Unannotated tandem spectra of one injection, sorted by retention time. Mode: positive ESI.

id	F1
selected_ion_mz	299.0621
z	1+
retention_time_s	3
|| m/z || Intensity ||
|| 299.0612 || 441 ||
|| 285.0291 || 999 ||
|| 268.9966 || 369 ||
|| 250.8469 || 128 ||
|| 222.2303 || 310 ||
|| 222.2072 || 282 ||
|| 91.0583 || 189 ||
|| 73.0473 || 178 ||
|| 66.9861 || 122 ||
|| 61.9989 || 124 ||

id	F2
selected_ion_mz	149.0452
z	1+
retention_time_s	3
|| m/z || Intensity ||
|| 149.0447 || 210 ||
|| 121.0657 || 43 ||
|| 121.0394 || 39 ||
|| 121.0288 || 138 ||
|| 93.0373 || 197 ||
|| 91.0581 || 330 ||
|| 75.0267 || 97 ||
|| 73.0475 || 164 ||
|| 67.0299 || 999 ||
|| 65.0394 || 36 ||

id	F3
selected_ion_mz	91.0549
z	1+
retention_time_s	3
|| m/z || Intensity ||
|| 91.0548 || 999 ||
|| 73.0475 || 19 ||
|| 65.0393 || 195 ||
|| 64.0190 || 58 ||

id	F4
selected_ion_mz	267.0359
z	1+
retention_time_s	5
|| m/z || Intensity ||
|| 267.0327 || 171 ||
|| 252.9834 || 184 ||
|| 247.0133 || 95 ||
|| 229.0016 || 235 ||
|| 227.8124 || 155 ||
|| 227.0229 || 86 ||
|| 91.0581 || 999 ||
|| 73.0475 || 607 ||
|| 70.9101 || 82 ||
|| 56.0601 || 78 ||

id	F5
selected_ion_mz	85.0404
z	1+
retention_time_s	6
|| m/z || Intensity ||
|| 85.0403 || 999 ||
|| 79.0217 || 194 ||
|| 77.0425 || 556 ||
|| 75.0268 || 166 ||
|| 70.0658 || 82 ||
|| 67.0550 || 399 ||
|| 65.0393 || 39 ||
|| 61.0112 || 159 ||
|| 59.0320 || 219 ||
|| 57.0707 || 114 ||

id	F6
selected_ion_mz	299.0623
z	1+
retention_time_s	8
|| m/z || Intensity ||
|| 299.0623 || 319 ||
|| 285.0287 || 999 ||
|| 276.1015 || 145 ||
|| 268.9974 || 227 ||
|| 222.2329 || 530 ||
|| 184.8990 || 129 ||
|| 155.9048 || 134 ||
|| 104.9400 || 159 ||
|| 91.0578 || 190 ||
|| 59.9295 || 130 ||

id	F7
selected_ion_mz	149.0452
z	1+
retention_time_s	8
|| m/z || Intensity ||
|| 149.0446 || 220 ||
|| 121.0652 || 53 ||
|| 121.0386 || 44 ||
|| 121.0290 || 158 ||
|| 93.0546 || 46 ||
|| 93.0377 || 188 ||
|| 91.0581 || 434 ||
|| 75.0269 || 101 ||
|| 73.0475 || 195 ||
|| 67.0299 || 999 ||

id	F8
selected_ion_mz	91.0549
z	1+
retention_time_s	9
|| m/z || Intensity ||
|| 91.0548 || 999 ||
|| 73.0477 || 13 ||
|| 65.0394 || 204 ||
|| 64.0189 || 29 ||

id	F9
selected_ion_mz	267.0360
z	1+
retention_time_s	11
|| m/z || Intensity ||
|| 265.0202 || 109 ||
|| 252.9839 || 174 ||
|| 247.0107 || 81 ||
|| 229.0018 || 351 ||
|| 227.0232 || 106 ||
|| 103.0623 || 69 ||
|| 91.0580 || 999 ||
|| 73.0475 || 557 ||

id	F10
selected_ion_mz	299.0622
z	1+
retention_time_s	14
|| m/z || Intensity ||
|| 299.0619 || 460 ||
|| 285.0288 || 999 ||
|| 283.0507 || 223 ||
|| 280.0292 || 140 ||
|| 268.9980 || 396 ||
|| 267.8330 || 169 ||
|| 220.2687 || 423 ||
|| 220.2435 || 278 ||
|| 139.9606 || 141 ||
|| 91.0580 || 266 ||

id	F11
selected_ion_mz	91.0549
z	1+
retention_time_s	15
|| m/z || Intensity ||
|| 91.0548 || 999 ||
|| 73.0474 || 16 ||
|| 65.0393 || 210 ||
|| 64.0189 || 53 ||
|| 53.9166 || 12 ||

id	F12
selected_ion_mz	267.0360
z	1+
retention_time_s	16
|| m/z || Intensity ||
|| 267.0329 || 149 ||
|| 252.9848 || 265 ||
|| 247.0126 || 86 ||
|| 229.0018 || 300 ||
|| 223.8576 || 229 ||
|| 192.9326 || 79 ||
|| 91.0581 || 999 ||
|| 73.0475 || 543 ||

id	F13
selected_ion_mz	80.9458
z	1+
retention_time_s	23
|| m/z || Intensity ||
|| 80.9456 || 105 ||
|| 79.0549 || 999 ||
|| 66.8842 || 47 ||
|| 56.9656 || 178 ||
|| 53.0394 || 290 ||

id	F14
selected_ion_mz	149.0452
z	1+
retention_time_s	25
|| m/z || Intensity ||
|| 149.0452 || 656 ||
|| 143.9774 || 226 ||
|| 121.0288 || 415 ||
|| 116.9668 || 241 ||
|| 115.9705 || 204 ||
|| 107.9068 || 214 ||
|| 93.0372 || 407 ||
|| 91.0579 || 999 ||
|| 75.0270 || 370 ||
|| 73.0473 || 479 ||

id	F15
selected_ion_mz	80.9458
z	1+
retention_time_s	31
|| m/z || Intensity ||
|| 80.9461 || 72 ||
|| 79.0550 || 999 ||
|| 65.0393 || 62 ||
|| 62.9905 || 47 ||
|| 56.9658 || 127 ||
|| 55.0551 || 53 ||
|| 53.0394 || 262 ||

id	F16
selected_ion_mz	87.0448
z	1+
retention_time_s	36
|| m/z || Intensity ||
|| 87.0447 || 999 ||
|| 84.0162 || 26 ||
|| 70.0658 || 37 ||
|| 69.0706 || 989 ||
|| 69.0343 || 68 ||
|| 59.0500 || 179 ||
|| 56.9655 || 162 ||
|| 55.9997 || 29 ||
|| 55.0550 || 94 ||
|| 53.0030 || 76 ||

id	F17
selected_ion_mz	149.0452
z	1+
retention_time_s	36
|| m/z || Intensity ||
|| 149.0457 || 742 ||
|| 143.9272 || 196 ||
|| 121.0287 || 419 ||
|| 93.0370 || 492 ||
|| 91.0581 || 999 ||
|| 75.0269 || 355 ||
|| 73.0475 || 562 ||

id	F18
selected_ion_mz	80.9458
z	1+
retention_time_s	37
|| m/z || Intensity ||
|| 80.9456 || 67 ||
|| 79.0549 || 999 ||
|| 65.0393 || 96 ||
|| 56.9654 || 111 ||
|| 54.0346 || 61 ||
|| 53.0394 || 294 ||

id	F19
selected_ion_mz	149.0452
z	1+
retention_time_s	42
|| m/z || Intensity ||
|| 149.0453 || 487 ||
|| 124.8284 || 151 ||
|| 121.0289 || 419 ||
|| 93.0373 || 532 ||
|| 91.0583 || 999 ||
|| 81.0128 || 129 ||
|| 75.0269 || 314 ||
|| 73.0477 || 486 ||
|| 65.0396 || 165 ||

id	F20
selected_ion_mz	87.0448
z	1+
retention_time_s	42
|| m/z || Intensity ||
|| 87.0448 || 960 ||
|| 84.0156 || 29 ||
|| 70.0659 || 35 ||
|| 69.0706 || 999 ||
|| 69.0343 || 62 ||
|| 59.0499 || 175 ||
|| 56.9656 || 177 ||
|| 55.0550 || 70 ||
|| 53.0030 || 73 ||

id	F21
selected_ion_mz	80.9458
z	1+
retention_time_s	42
|| m/z || Intensity ||
|| 80.9460 || 72 ||
|| 79.0549 || 999 ||
|| 67.0909 || 48 ||
|| 65.0393 || 64 ||
|| 63.9430 || 53 ||
|| 56.9655 || 134 ||
|| 53.0393 || 325 ||

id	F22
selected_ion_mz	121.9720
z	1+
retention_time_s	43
|| m/z || Intensity ||
|| 116.9667 || 999 ||
|| 98.9563 || 102 ||
|| 80.9458 || 374 ||
|| 56.0504 || 20 ||

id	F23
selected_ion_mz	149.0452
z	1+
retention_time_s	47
|| m/z || Intensity ||
|| 149.0451 || 519 ||
|| 121.0287 || 323 ||
|| 93.0704 || 141 ||
|| 93.0374 || 581 ||
|| 91.0578 || 999 ||
|| 75.0270 || 273 ||
|| 73.0475 || 301 ||

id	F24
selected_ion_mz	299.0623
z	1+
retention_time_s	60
|| m/z || Intensity ||
|| 299.0621 || 999 ||
|| 285.0284 || 83 ||
|| 283.0301 || 207 ||
|| 281.0523 || 63 ||
|| 266.9987 || 51 ||
|| 218.8737 || 360 ||
|| 182.9027 || 93 ||
|| 180.9044 || 678 ||
|| 170.0429 || 60 ||
|| 164.9296 || 83 ||

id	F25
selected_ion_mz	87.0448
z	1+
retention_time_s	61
|| m/z || Intensity ||
|| 87.0447 || 999 ||
|| 69.0706 || 793 ||
|| 59.0500 || 98 ||
|| 55.0552 || 48 ||
|| 53.0030 || 38 ||

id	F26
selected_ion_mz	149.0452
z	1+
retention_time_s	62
|| m/z || Intensity ||
|| 149.0450 || 584 ||
|| 121.0288 || 499 ||
|| 93.0371 || 423 ||
|| 91.0578 || 999 ||
|| 75.0268 || 345 ||
|| 73.0473 || 352 ||

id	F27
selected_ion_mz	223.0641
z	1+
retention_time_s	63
|| m/z || Intensity ||
|| 223.0640 || 190 ||
|| 209.0122 || 56 ||
|| 207.0332 || 58 ||
|| 164.9304 || 999 ||
|| 159.0628 || 45 ||
|| 146.8776 || 21 ||
|| 98.9847 || 40 ||
|| 91.0578 || 68 ||
|| 73.0475 || 36 ||
|| 68.9874 || 25 ||

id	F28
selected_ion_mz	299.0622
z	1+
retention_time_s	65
|| m/z || Intensity ||
|| 299.0621 || 999 ||
|| 285.0276 || 122 ||
|| 283.0308 || 158 ||
|| 267.0003 || 48 ||
|| 242.8864 || 37 ||
|| 219.9673 || 213 ||
|| 196.9383 || 40 ||
|| 142.0685 || 39 ||
|| 91.0579 || 73 ||
|| 73.0471 || 51 ||

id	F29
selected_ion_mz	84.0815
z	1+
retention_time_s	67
|| m/z || Intensity ||
|| 84.0814 || 999 ||
|| 81.9302 || 56 ||
|| 62.0329 || 55 ||
|| 56.0503 || 219 ||
|| 55.0551 || 95 ||

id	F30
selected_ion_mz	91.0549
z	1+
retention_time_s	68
|| m/z || Intensity ||
|| 91.0543 || 999 ||
|| 88.0046 || 53 ||
|| 73.0475 || 115 ||
|| 65.0393 || 222 ||

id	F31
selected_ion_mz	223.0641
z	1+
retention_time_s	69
|| m/z || Intensity ||
|| 223.0640 || 227 ||
|| 209.0125 || 64 ||
|| 207.0340 || 64 ||
|| 164.9303 || 999 ||
|| 159.0634 || 43 ||
|| 91.0580 || 71 ||
|| 73.0473 || 53 ||
|| 62.9825 || 26 ||

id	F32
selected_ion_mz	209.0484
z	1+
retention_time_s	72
|| m/z || Intensity ||
|| 209.0481 || 999 ||
|| 151.5183 || 356 ||
|| 139.5994 || 329 ||
|| 115.4413 || 334 ||
|| 108.5347 || 363 ||
|| 90.3262 || 362 ||
|| 90.1586 || 345 ||

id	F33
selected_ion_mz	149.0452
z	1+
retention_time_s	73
|| m/z || Intensity ||
|| 149.0447 || 525 ||
|| 143.9272 || 164 ||
|| 137.1134 || 139 ||
|| 121.0296 || 149 ||
|| 120.9797 || 147 ||
|| 107.9062 || 332 ||
|| 93.0374 || 344 ||
|| 91.0582 || 999 ||
|| 75.0268 || 221 ||
|| 73.0474 || 435 ||

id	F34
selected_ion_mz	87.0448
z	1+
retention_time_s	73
|| m/z || Intensity ||
|| 87.0447 || 990 ||
|| 79.9643 || 23 ||
|| 70.0659 || 44 ||
|| 69.0706 || 999 ||
|| 69.0340 || 28 ||
|| 59.0498 || 128 ||
|| 55.0550 || 90 ||
|| 53.0031 || 74 ||

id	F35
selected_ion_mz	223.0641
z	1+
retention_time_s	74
|| m/z || Intensity ||
|| 223.0638 || 405 ||
|| 209.0126 || 153 ||
|| 207.0337 || 113 ||
|| 164.9303 || 999 ||
|| 159.0627 || 53 ||
|| 91.0579 || 136 ||
|| 73.0475 || 76 ||

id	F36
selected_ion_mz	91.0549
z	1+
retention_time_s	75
|| m/z || Intensity ||
|| 91.0544 || 999 ||
|| 89.0024 || 65 ||
|| 88.0050 || 47 ||
|| 73.0476 || 99 ||
|| 65.0393 || 240 ||
|| 63.9729 || 40 ||

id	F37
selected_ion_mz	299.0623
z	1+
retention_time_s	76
|| m/z || Intensity ||
|| 299.0620 || 999 ||
|| 285.0287 || 77 ||
|| 283.0308 || 245 ||
|| 281.1094 || 31 ||
|| 281.0504 || 45 ||
|| 266.9993 || 57 ||
|| 219.9655 || 160 ||
|| 170.0791 || 83 ||
|| 91.0580 || 41 ||
|| 73.0472 || 28 ||

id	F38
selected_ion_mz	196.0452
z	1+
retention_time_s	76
|| m/z || Intensity ||
|| 190.9260 || 242 ||
|| 172.9932 || 70 ||
|| 172.9528 || 98 ||
|| 171.0135 || 698 ||
|| 156.9977 || 140 ||
|| 153.9982 || 293 ||
|| 144.9980 || 71 ||
|| 130.9823 || 999 ||
|| 121.1605 || 62 ||
|| 116.9672 || 91 ||

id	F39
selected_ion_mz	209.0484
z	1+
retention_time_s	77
|| m/z || Intensity ||
|| 203.9372 || 999 ||
|| 184.1976 || 317 ||
|| 158.0796 || 269 ||
|| 125.6699 || 264 ||
|| 80.7165 || 299 ||
|| 79.6361 || 283 ||

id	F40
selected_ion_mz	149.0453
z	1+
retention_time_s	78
|| m/z || Intensity ||
|| 149.0447 || 498 ||
|| 143.9272 || 254 ||
|| 125.9171 || 264 ||
|| 121.0650 || 212 ||
|| 121.0290 || 211 ||
|| 107.9061 || 432 ||
|| 93.0370 || 416 ||
|| 91.0581 || 999 ||
|| 75.0270 || 252 ||
|| 73.0473 || 478 ||

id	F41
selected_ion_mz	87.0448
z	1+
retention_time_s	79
|| m/z || Intensity ||
|| 87.0448 || 999 ||
|| 70.0658 || 56 ||
|| 69.0707 || 998 ||
|| 69.0343 || 30 ||
|| 67.0548 || 42 ||
|| 59.0500 || 131 ||
|| 56.9654 || 52 ||
|| 55.0551 || 49 ||
|| 53.0030 || 32 ||

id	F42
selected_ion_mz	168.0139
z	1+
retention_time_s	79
|| m/z || Intensity ||
|| 168.0136 || 55 ||
|| 153.9987 || 39 ||
|| 144.9978 || 999 ||
|| 130.9823 || 640 ||
|| 116.9663 || 149 ||

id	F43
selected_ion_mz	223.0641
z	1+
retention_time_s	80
|| m/z || Intensity ||
|| 223.0639 || 469 ||
|| 209.0117 || 72 ||
|| 207.0339 || 116 ||
|| 182.9841 || 42 ||
|| 164.9305 || 999 ||
|| 149.1406 || 41 ||
|| 91.0580 || 161 ||
|| 87.9099 || 38 ||
|| 73.0474 || 80 ||

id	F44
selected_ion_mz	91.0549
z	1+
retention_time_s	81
|| m/z || Intensity ||
|| 91.0543 || 999 ||
|| 89.0022 || 63 ||
|| 88.0049 || 89 ||
|| 73.0474 || 118 ||
|| 65.0394 || 243 ||
|| 57.9356 || 53 ||
|| 53.0241 || 45 ||

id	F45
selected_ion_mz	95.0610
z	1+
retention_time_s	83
|| m/z || Intensity ||
|| 95.0610 || 999 ||
|| 93.0708 || 28 ||
|| 68.0502 || 53 ||
|| 67.0551 || 141 ||
|| 55.0551 || 31 ||
|| 53.9398 || 43 ||

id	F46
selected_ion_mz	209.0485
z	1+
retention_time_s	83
|| m/z || Intensity ||
|| 203.9382 || 999 ||
|| 185.9288 || 194 ||
|| 149.8099 || 182 ||
|| 113.0575 || 177 ||
|| 60.0337 || 163 ||

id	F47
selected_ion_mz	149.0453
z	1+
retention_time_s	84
|| m/z || Intensity ||
|| 149.0450 || 535 ||
|| 143.9270 || 642 ||
|| 125.9172 || 255 ||
|| 121.0391 || 169 ||
|| 121.0286 || 374 ||
|| 107.9066 || 577 ||
|| 93.0375 || 362 ||
|| 91.0581 || 999 ||
|| 75.0267 || 280 ||
|| 73.0477 || 312 ||

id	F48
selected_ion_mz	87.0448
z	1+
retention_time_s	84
|| m/z || Intensity ||
|| 87.0447 || 999 ||
|| 70.0659 || 81 ||
|| 69.0707 || 995 ||
|| 69.0343 || 59 ||
|| 67.0551 || 44 ||
|| 59.0499 || 144 ||
|| 58.0667 || 28 ||
|| 56.9657 || 56 ||
|| 55.0551 || 89 ||
|| 53.0030 || 81 ||

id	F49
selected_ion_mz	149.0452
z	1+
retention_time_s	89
|| m/z || Intensity ||
|| 149.0446 || 654 ||
|| 143.9273 || 623 ||
|| 131.9742 || 190 ||
|| 125.9170 || 268 ||
|| 121.0285 || 323 ||
|| 107.9064 || 999 ||
|| 93.0367 || 437 ||
|| 91.0582 || 917 ||
|| 75.0269 || 417 ||
|| 73.0473 || 573 ||

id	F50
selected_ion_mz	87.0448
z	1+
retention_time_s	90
|| m/z || Intensity ||
|| 87.0448 || 999 ||
|| 70.0659 || 76 ||
|| 69.0707 || 938 ||
|| 69.0343 || 62 ||
|| 59.0500 || 122 ||
|| 56.9655 || 64 ||
|| 55.0551 || 73 ||
|| 53.0031 || 71 ||

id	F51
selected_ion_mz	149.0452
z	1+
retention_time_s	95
|| m/z || Intensity ||
|| 149.0448 || 481 ||
|| 143.9271 || 415 ||
|| 125.9168 || 249 ||
|| 121.0289 || 284 ||
|| 107.9063 || 550 ||
|| 93.0370 || 385 ||
|| 91.0579 || 999 ||
|| 73.0475 || 441 ||

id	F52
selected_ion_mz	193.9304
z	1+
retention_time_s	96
|| m/z || Intensity ||
|| 193.9304 || 330 ||
|| 188.9249 || 999 ||
|| 170.9731 || 114 ||
|| 170.9145 || 256 ||
|| 170.0186 || 71 ||
|| 149.0597 || 65 ||
|| 142.9785 || 71 ||
|| 141.9703 || 138 ||
|| 135.0444 || 435 ||
|| 58.0659 || 168 ||

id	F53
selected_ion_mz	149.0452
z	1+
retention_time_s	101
|| m/z || Intensity ||
|| 149.0444 || 577 ||
|| 143.9270 || 527 ||
|| 125.9165 || 241 ||
|| 121.0283 || 430 ||
|| 107.9063 || 689 ||
|| 93.0370 || 547 ||
|| 91.0582 || 999 ||
|| 75.0266 || 249 ||
|| 73.0475 || 371 ||
|| 72.9377 || 172 ||

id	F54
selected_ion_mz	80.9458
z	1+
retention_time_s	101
|| m/z || Intensity ||
|| 79.0550 || 999 ||
|| 64.0494 || 53 ||
|| 63.9430 || 52 ||
|| 56.9655 || 125 ||
|| 54.0346 || 64 ||
|| 53.0393 || 282 ||

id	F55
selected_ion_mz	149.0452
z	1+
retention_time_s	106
|| m/z || Intensity ||
|| 149.0455 || 669 ||
|| 143.9273 || 485 ||
|| 125.9167 || 360 ||
|| 121.0290 || 539 ||
|| 115.9708 || 218 ||
|| 107.9062 || 478 ||
|| 93.0372 || 819 ||
|| 91.0582 || 999 ||
|| 75.0271 || 217 ||
|| 73.0476 || 630 ||

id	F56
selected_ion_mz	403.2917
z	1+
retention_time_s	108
|| m/z || Intensity ||
|| 398.9846 || 64 ||
|| 303.3213 || 75 ||
|| 183.1630 || 64 ||
|| 96.9247 || 61 ||
|| 74.0972 || 999 ||

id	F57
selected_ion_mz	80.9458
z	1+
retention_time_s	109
|| m/z || Intensity ||
|| 79.0550 || 999 ||
|| 63.9430 || 72 ||
|| 56.9656 || 350 ||
|| 53.0394 || 421 ||
|| 53.0370 || 70 ||

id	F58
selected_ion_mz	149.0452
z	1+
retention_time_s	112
|| m/z || Intensity ||
|| 149.0449 || 541 ||
|| 143.9275 || 162 ||
|| 125.9169 || 130 ||
|| 121.0290 || 260 ||
|| 107.9063 || 277 ||
|| 104.0326 || 135 ||
|| 93.0373 || 282 ||
|| 91.0580 || 999 ||
|| 75.0269 || 232 ||
|| 73.0473 || 452 ||

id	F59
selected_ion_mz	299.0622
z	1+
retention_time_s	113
|| m/z || Intensity ||
|| 299.0622 || 999 ||
|| 285.0284 || 87 ||
|| 283.0297 || 194 ||
|| 281.0525 || 68 ||
|| 256.8973 || 54 ||
|| 219.9754 || 141 ||
|| 91.0580 || 56 ||
|| 73.0473 || 39 ||

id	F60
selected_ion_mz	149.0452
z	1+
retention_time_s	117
|| m/z || Intensity ||
|| 149.0450 || 697 ||
|| 121.0648 || 199 ||
|| 121.0293 || 385 ||
|| 115.9712 || 199 ||
|| 107.9065 || 300 ||
|| 93.0372 || 549 ||
|| 91.0582 || 999 ||
|| 75.0268 || 305 ||
|| 73.0478 || 394 ||

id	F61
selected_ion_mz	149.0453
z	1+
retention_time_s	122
|| m/z || Intensity ||
|| 149.0447 || 458 ||
|| 143.9271 || 245 ||
|| 121.0285 || 435 ||
|| 107.9064 || 302 ||
|| 93.0371 || 425 ||
|| 91.0583 || 999 ||
|| 75.0268 || 371 ||
|| 73.0473 || 445 ||

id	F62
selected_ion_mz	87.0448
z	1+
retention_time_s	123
|| m/z || Intensity ||
|| 87.0448 || 999 ||
|| 84.0156 || 40 ||
|| 79.0387 || 25 ||
|| 70.0658 || 52 ||
|| 69.0707 || 834 ||
|| 67.0545 || 31 ||
|| 59.0500 || 160 ||
|| 56.9657 || 128 ||
|| 55.0550 || 62 ||
|| 53.0030 || 65 ||

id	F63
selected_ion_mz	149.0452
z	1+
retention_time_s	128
|| m/z || Intensity ||
|| 149.0453 || 633 ||
|| 121.0289 || 496 ||
|| 107.9063 || 271 ||
|| 93.0373 || 435 ||
|| 91.0583 || 999 ||
|| 91.0144 || 161 ||
|| 75.0269 || 303 ||
|| 73.0478 || 376 ||
|| 65.9467 || 151 ||

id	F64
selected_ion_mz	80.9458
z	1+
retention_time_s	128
|| m/z || Intensity ||
|| 79.0550 || 999 ||
|| 63.9429 || 85 ||
|| 56.9657 || 224 ||
|| 53.0395 || 294 ||

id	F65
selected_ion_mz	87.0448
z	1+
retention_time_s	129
|| m/z || Intensity ||
|| 87.0447 || 999 ||
|| 79.0387 || 31 ||
|| 70.0659 || 83 ||
|| 69.0706 || 933 ||
|| 69.0343 || 38 ||
|| 59.0499 || 168 ||
|| 56.9656 || 190 ||
|| 55.0550 || 81 ||
|| 53.0028 || 42 ||

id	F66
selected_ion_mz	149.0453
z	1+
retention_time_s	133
|| m/z || Intensity ||
|| 149.0449 || 437 ||
|| 143.9279 || 169 ||
|| 121.0290 || 302 ||
|| 107.9065 || 322 ||
|| 93.0372 || 407 ||
|| 91.0581 || 999 ||
|| 75.0270 || 317 ||
|| 73.0476 || 411 ||

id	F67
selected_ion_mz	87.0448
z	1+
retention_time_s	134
|| m/z || Intensity ||
|| 87.0447 || 981 ||
|| 84.0157 || 41 ||
|| 75.0106 || 36 ||
|| 70.0659 || 42 ||
|| 69.0706 || 999 ||
|| 69.0345 || 41 ||
|| 59.0499 || 168 ||
|| 56.9656 || 177 ||
|| 55.0551 || 77 ||
|| 53.0031 || 66 ||

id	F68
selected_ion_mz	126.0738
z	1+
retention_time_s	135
|| m/z || Intensity ||
|| 108.0449 || 103 ||
|| 103.0578 || 147 ||
|| 102.9707 || 186 ||
|| 102.9485 || 97 ||
|| 93.0377 || 376 ||
|| 84.9604 || 999 ||
|| 77.0424 || 150 ||
|| 75.0267 || 203 ||
|| 70.0660 || 94 ||
|| 61.0114 || 67 ||

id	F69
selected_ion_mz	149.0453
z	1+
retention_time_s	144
|| m/z || Intensity ||
|| 149.0451 || 511 ||
|| 143.9282 || 225 ||
|| 121.0289 || 393 ||
|| 115.9706 || 153 ||
|| 107.9063 || 274 ||
|| 93.0374 || 333 ||
|| 91.0581 || 999 ||
|| 75.0270 || 255 ||
|| 73.0474 || 482 ||

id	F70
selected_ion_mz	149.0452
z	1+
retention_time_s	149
|| m/z || Intensity ||
|| 149.0451 || 616 ||
|| 143.9281 || 150 ||
|| 138.9859 || 180 ||
|| 121.0285 || 406 ||
|| 116.9659 || 189 ||
|| 107.9069 || 164 ||
|| 93.0371 || 552 ||
|| 91.0582 || 999 ||
|| 75.0269 || 257 ||
|| 73.0474 || 638 ||

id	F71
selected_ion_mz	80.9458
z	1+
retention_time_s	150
|| m/z || Intensity ||
|| 79.0548 || 999 ||
|| 67.0771 || 56 ||
|| 66.0470 || 71 ||
|| 56.9655 || 171 ||
|| 53.0394 || 286 ||

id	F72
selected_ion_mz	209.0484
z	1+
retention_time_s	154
|| m/z || Intensity ||
|| 203.9385 || 999 ||
|| 199.0261 || 58 ||
|| 185.9285 || 244 ||

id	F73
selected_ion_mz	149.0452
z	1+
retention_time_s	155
|| m/z || Intensity ||
|| 149.0446 || 473 ||
|| 121.0393 || 192 ||
|| 121.0287 || 291 ||
|| 115.9701 || 196 ||
|| 93.0370 || 445 ||
|| 91.0582 || 999 ||
|| 75.0269 || 285 ||
|| 73.0473 || 365 ||
|| 66.8937 || 151 ||
|| 65.0394 || 146 ||

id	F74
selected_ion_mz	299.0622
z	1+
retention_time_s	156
|| m/z || Intensity ||
|| 299.0623 || 999 ||
|| 285.0290 || 77 ||
|| 283.0297 || 220 ||
|| 281.0515 || 50 ||
|| 266.9991 || 45 ||
|| 219.9920 || 38 ||
|| 219.9662 || 97 ||
|| 126.9663 || 24 ||
|| 91.0577 || 56 ||
|| 73.0473 || 32 ||

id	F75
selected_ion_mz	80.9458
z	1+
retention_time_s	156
|| m/z || Intensity ||
|| 79.0549 || 999 ||
|| 56.9655 || 215 ||
|| 53.0393 || 325 ||
|| 51.0186 || 63 ||

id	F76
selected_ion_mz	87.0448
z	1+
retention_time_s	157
|| m/z || Intensity ||
|| 87.0448 || 999 ||
|| 84.0159 || 51 ||
|| 70.0660 || 50 ||
|| 69.0706 || 965 ||
|| 69.0343 || 43 ||
|| 59.0499 || 147 ||
|| 56.9656 || 206 ||
|| 55.0551 || 100 ||
|| 53.0030 || 50 ||

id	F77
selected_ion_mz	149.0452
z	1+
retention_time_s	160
|| m/z || Intensity ||
|| 149.0451 || 542 ||
|| 121.0397 || 145 ||
|| 121.0290 || 351 ||
|| 107.9064 || 174 ||
|| 93.0371 || 462 ||
|| 91.0580 || 999 ||
|| 75.0270 || 252 ||
|| 73.0743 || 138 ||
|| 73.0475 || 346 ||
|| 65.0396 || 150 ||

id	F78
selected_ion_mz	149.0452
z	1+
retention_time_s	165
|| m/z || Intensity ||
|| 149.0452 || 547 ||
|| 121.0287 || 583 ||
|| 107.9063 || 170 ||
|| 93.0371 || 569 ||
|| 91.0580 || 999 ||
|| 75.0267 || 513 ||
|| 73.0476 || 558 ||

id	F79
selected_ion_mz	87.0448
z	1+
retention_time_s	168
|| m/z || Intensity ||
|| 87.0447 || 999 ||
|| 84.0158 || 48 ||
|| 70.0659 || 74 ||
|| 69.0706 || 949 ||
|| 69.0344 || 41 ||
|| 59.0500 || 166 ||
|| 56.9656 || 162 ||
|| 55.0552 || 78 ||
|| 53.9981 || 28 ||
|| 53.0030 || 59 ||

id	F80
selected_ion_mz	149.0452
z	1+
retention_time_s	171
|| m/z || Intensity ||
|| 149.0452 || 510 ||
|| 131.0867 || 143 ||
|| 121.0290 || 336 ||
|| 107.9065 || 140 ||
|| 93.0373 || 396 ||
|| 91.0580 || 999 ||
|| 75.0270 || 289 ||
|| 73.0475 || 485 ||
|| 65.0394 || 168 ||

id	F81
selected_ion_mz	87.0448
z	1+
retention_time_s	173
|| m/z || Intensity ||
|| 87.0448 || 972 ||
|| 84.0156 || 65 ||
|| 70.0659 || 76 ||
|| 69.0706 || 999 ||
|| 59.0499 || 143 ||
|| 56.9656 || 212 ||
|| 55.8971 || 27 ||
|| 55.0551 || 100 ||
|| 53.0030 || 46 ||
|| 51.0103 || 27 ||

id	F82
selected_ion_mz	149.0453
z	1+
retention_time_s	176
|| m/z || Intensity ||
|| 149.0450 || 527 ||
|| 143.9273 || 175 ||
|| 125.9169 || 134 ||
|| 121.0285 || 237 ||
|| 115.9705 || 132 ||
|| 107.9063 || 205 ||
|| 93.0371 || 497 ||
|| 91.0581 || 999 ||
|| 75.0267 || 357 ||
|| 73.0474 || 383 ||

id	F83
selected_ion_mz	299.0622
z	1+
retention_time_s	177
|| m/z || Intensity ||
|| 299.0621 || 999 ||
|| 285.0282 || 99 ||
|| 283.0299 || 179 ||
|| 281.0520 || 78 ||
|| 266.9990 || 53 ||
|| 256.8975 || 30 ||
|| 219.9690 || 143 ||
|| 182.2354 || 27 ||
|| 91.0581 || 46 ||
|| 73.0474 || 41 ||

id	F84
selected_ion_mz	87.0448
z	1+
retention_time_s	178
|| m/z || Intensity ||
|| 87.0448 || 999 ||
|| 70.0659 || 79 ||
|| 69.0706 || 975 ||
|| 69.0344 || 35 ||
|| 67.0550 || 37 ||
|| 59.0500 || 171 ||
|| 56.9655 || 186 ||
|| 55.0551 || 85 ||
|| 53.0030 || 44 ||

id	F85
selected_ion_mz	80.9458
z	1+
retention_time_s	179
|| m/z || Intensity ||
|| 79.0549 || 999 ||
|| 56.9656 || 269 ||
|| 53.0394 || 244 ||

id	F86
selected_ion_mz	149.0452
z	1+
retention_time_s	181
|| m/z || Intensity ||
|| 149.0452 || 620 ||
|| 121.0637 || 172 ||
|| 121.0293 || 417 ||
|| 107.9066 || 250 ||
|| 93.0374 || 423 ||
|| 91.0582 || 999 ||
|| 75.0269 || 370 ||
|| 73.0476 || 669 ||

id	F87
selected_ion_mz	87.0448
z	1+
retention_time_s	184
|| m/z || Intensity ||
|| 87.0447 || 999 ||
|| 85.0061 || 24 ||
|| 70.0659 || 59 ||
|| 69.0707 || 937 ||
|| 69.0342 || 30 ||
|| 59.0499 || 144 ||
|| 56.9656 || 167 ||
|| 55.0550 || 80 ||
|| 53.0030 || 52 ||

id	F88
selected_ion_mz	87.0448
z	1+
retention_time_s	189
|| m/z || Intensity ||
|| 87.0448 || 999 ||
|| 84.0154 || 33 ||
|| 70.0659 || 76 ||
|| 69.0706 || 957 ||
|| 67.0550 || 29 ||
|| 59.0500 || 149 ||
|| 56.9656 || 212 ||
|| 55.0549 || 60 ||
|| 53.0029 || 60 ||

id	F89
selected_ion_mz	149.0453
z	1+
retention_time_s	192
|| m/z || Intensity ||
|| 149.0451 || 502 ||
|| 143.9273 || 227 ||
|| 138.9851 || 143 ||
|| 121.0289 || 489 ||
|| 93.0371 || 452 ||
|| 91.0581 || 999 ||
|| 75.0271 || 294 ||
|| 73.0478 || 417 ||
|| 66.9613 || 137 ||

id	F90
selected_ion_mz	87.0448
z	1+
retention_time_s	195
|| m/z || Intensity ||
|| 87.0447 || 999 ||
|| 70.0659 || 73 ||
|| 69.0707 || 921 ||
|| 69.0342 || 44 ||
|| 67.0549 || 33 ||
|| 59.0500 || 140 ||
|| 56.9656 || 173 ||
|| 55.0549 || 74 ||
|| 53.0030 || 53 ||

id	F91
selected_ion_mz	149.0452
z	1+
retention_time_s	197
|| m/z || Intensity ||
|| 149.0451 || 504 ||
|| 138.8875 || 183 ||
|| 121.0285 || 422 ||
|| 115.9703 || 190 ||
|| 107.9066 || 293 ||
|| 93.0370 || 563 ||
|| 91.0580 || 999 ||
|| 75.0272 || 235 ||
|| 73.0474 || 347 ||
|| 67.9564 || 134 ||

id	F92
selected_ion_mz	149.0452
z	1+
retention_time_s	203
|| m/z || Intensity ||
|| 149.0448 || 541 ||
|| 121.0286 || 408 ||
|| 120.9785 || 185 ||
|| 93.0368 || 415 ||
|| 91.0581 || 999 ||
|| 75.0269 || 293 ||
|| 73.0473 || 515 ||
|| 65.0393 || 152 ||

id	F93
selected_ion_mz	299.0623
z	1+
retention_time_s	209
|| m/z || Intensity ||
|| 299.0620 || 999 ||
|| 285.0289 || 91 ||
|| 283.0314 || 243 ||
|| 281.0523 || 68 ||
|| 266.9991 || 63 ||
|| 230.9980 || 30 ||
|| 219.9756 || 148 ||
|| 194.8270 || 30 ||
|| 91.0577 || 48 ||
|| 60.0039 || 30 ||

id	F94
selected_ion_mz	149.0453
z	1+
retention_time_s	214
|| m/z || Intensity ||
|| 149.0451 || 597 ||
|| 143.9274 || 163 ||
|| 121.0286 || 388 ||
|| 93.0705 || 158 ||
|| 93.0372 || 441 ||
|| 91.0581 || 999 ||
|| 75.0268 || 202 ||
|| 73.0474 || 335 ||
|| 65.0400 || 146 ||
|| 57.0710 || 138 ||

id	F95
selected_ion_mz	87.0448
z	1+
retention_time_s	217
|| m/z || Intensity ||
|| 87.0447 || 976 ||
|| 84.0155 || 49 ||
|| 70.0659 || 80 ||
|| 69.0706 || 999 ||
|| 69.0343 || 36 ||
|| 59.0499 || 166 ||
|| 56.9656 || 215 ||
|| 55.0552 || 88 ||
|| 53.0032 || 40 ||

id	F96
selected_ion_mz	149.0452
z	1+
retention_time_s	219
|| m/z || Intensity ||
|| 149.0446 || 604 ||
|| 121.0290 || 337 ||
|| 94.0985 || 147 ||
|| 93.0703 || 238 ||
|| 93.0371 || 427 ||
|| 92.0521 || 145 ||
|| 91.0582 || 999 ||
|| 75.0270 || 299 ||
|| 73.0474 || 464 ||
|| 55.9560 || 162 ||

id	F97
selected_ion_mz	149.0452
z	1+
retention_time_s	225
|| m/z || Intensity ||
|| 149.0447 || 695 ||
|| 121.0652 || 173 ||
|| 121.0288 || 507 ||
|| 116.9717 || 134 ||
|| 115.9700 || 206 ||
|| 108.0227 || 145 ||
|| 93.0368 || 457 ||
|| 91.0583 || 999 ||
|| 75.0269 || 286 ||
|| 73.0474 || 457 ||

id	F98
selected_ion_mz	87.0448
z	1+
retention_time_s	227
|| m/z || Intensity ||
|| 87.0448 || 999 ||
|| 84.0155 || 51 ||
|| 70.0659 || 86 ||
|| 69.0706 || 916 ||
|| 59.0501 || 150 ||
|| 56.9656 || 206 ||
|| 55.0551 || 69 ||
|| 53.0030 || 38 ||

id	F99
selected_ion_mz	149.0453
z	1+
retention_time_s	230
|| m/z || Intensity ||
|| 149.0451 || 593 ||
|| 121.0291 || 420 ||
|| 98.0480 || 153 ||
|| 93.0372 || 428 ||
|| 91.0581 || 999 ||
|| 86.0034 || 139 ||
|| 75.0269 || 409 ||
|| 73.0475 || 423 ||

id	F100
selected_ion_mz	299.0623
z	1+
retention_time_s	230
|| m/z || Intensity ||
|| 299.0622 || 999 ||
|| 285.0284 || 102 ||
|| 283.0302 || 175 ||
|| 281.0532 || 48 ||
|| 268.9978 || 51 ||
|| 219.9846 || 78 ||
|| 219.9593 || 155 ||
|| 216.0002 || 40 ||
|| 159.1375 || 40 ||
|| 91.0581 || 56 ||

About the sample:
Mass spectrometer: Q Exactive HF
Study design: Native metabolomics: purified E.coli CutA protein was flow-injected against cell extracts to find bound small molecules. Extracts came from E.coli BW25113 and Synechococcus elongatus PCC 7942, wild type or cutA deletion, extracted with 20% or 80% methanol, with medium controls.
Sample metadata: run type: medium control; extract: 20% methanol; medium: LB; treatment: CutA protein flow injection
Dataset: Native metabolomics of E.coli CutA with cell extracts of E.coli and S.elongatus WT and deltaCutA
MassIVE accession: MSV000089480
